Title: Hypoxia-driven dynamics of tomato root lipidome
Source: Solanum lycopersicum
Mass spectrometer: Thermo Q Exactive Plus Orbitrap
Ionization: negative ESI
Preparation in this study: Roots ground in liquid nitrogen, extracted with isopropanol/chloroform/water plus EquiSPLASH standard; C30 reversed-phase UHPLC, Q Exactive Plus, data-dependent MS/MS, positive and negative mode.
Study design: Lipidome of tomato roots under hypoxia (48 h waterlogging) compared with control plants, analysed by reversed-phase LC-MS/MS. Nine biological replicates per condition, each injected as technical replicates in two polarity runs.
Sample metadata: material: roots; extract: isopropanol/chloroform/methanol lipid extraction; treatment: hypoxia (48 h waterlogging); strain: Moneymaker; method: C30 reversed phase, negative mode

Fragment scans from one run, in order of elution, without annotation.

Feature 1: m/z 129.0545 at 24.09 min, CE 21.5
High (30-100%): m/z 85.028; 99.924; 101.023; 129.054

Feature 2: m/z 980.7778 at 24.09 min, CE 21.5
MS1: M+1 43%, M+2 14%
High (30-100%): m/z 255.233; 678.532
Mid (10-30%): m/z 113.023; 534.490; 696.546
Low (0-10%): m/z 71.012; 89.023; 101.023; 269.249; 934.773

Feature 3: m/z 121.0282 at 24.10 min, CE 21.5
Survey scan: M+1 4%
High (30-100%): m/z 121.028
Low (0-10%): m/z 94.028

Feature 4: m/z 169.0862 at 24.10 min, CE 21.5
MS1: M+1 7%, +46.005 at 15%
High (30-100%): m/z 125.096; 169.086
Low (0-10%): m/z 71.049; 83.049; 97.064; 125.059

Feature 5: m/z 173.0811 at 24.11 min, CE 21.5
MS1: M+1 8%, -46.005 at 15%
High (30-100%): m/z 111.080; 173.081
Mid (10-30%): m/z 59.012; 99.924
Low (0-10%): m/z 115.919; 116.927; 129.055; 129.090; 129.878; 145.035

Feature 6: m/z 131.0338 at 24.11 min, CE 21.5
High (30-100%): m/z 87.044; 99.924; 113.925
Mid (10-30%): m/z 85.064; 131.034
Low (0-10%): m/z 84.975

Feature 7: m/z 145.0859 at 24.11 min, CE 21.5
High (30-100%): m/z 100.932; 115.919
Low (0-10%): m/z 83.049; 99.080; 99.924; 101.059; 101.932; 116.919; 116.927; 145.086

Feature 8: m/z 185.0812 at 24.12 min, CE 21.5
High (30-100%): m/z 68.972; 140.899; 141.091; 156.894; 185.081
Mid (10-30%): m/z 125.096
Low (0-10%): m/z 97.065; 118.084; 123.081; 138.890

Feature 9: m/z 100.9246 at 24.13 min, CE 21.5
High (30-100%): m/z 100.925
Low (0-10%): m/z 59.988

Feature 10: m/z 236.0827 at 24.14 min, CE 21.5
High (30-100%): m/z 176.024; 178.040
Mid (10-30%): m/z 91.930; 103.919; 174.009; 236.083
Low (0-10%): m/z 107.925; 190.928; 194.035; 204.939

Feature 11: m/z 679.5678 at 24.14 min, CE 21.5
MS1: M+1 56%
High (30-100%): m/z 679.567
Low (0-10%): m/z 108.000; 267.909; 463.270; 635.578

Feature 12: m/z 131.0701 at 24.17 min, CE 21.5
High (30-100%): m/z 85.064; 87.044; 99.924; 113.925; 131.070
Mid (10-30%): m/z 60.052; 64.090; 113.023
